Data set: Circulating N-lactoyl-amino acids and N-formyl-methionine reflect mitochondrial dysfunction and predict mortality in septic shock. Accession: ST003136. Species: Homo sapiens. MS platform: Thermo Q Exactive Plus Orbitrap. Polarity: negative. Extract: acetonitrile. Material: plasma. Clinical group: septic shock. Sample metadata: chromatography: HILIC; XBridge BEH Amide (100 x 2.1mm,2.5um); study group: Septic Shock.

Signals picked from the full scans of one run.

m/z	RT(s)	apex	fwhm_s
391.108	494	3.4e4	20
131.035	495	8.3e4	313
347.060	495	4.7e4	21
201.027	495	2.9e4	94
145.157	496	4.3e4	11
145.051	499	2.9e4	144
161.093	501	9.8e4	23
302.948	510	3.1e4	172
411.043	510	2.9e4	286
173.130	513	1.4e5	10
156.991	518	4.7e5	55
344.959	521	3.7e4	198
91.030	523	1.7e5	25
191.011	529	5.2e4	22
149.009	529	3.4e4	107
174.041	530	7.3e4	147
209.030	531	3.7e4	101
508.001	534	7.4e4	67
344.013	534	5.2e4	56
118.952	536	3.3e4	209
311.169	536	3.1e4	22
425.999	538	1.6e5	64
590.005	538	3.6e4	52
463.954	539	9.5e4	65
342.000	540	5.7e5	55
294.994	540	6.6e4	57
205.035	540	4.4e4	77
688.997	540	3.4e4	44
111.009	542	6.5e5	30
543.968	542	3.7e4	57
710.980	542	3.5e4	44
203.068	542	3.4e4	111
461.965	544	6.0e4	64
190.935	544	3.3e4	18
346.000	546	1.8e5	53
344.207	546	2.9e4	23
192.023	547	6.1e5	81
191.108	547	5.0e4	18
465.991	547	4.7e4	59
485.936	548	4.8e4	72
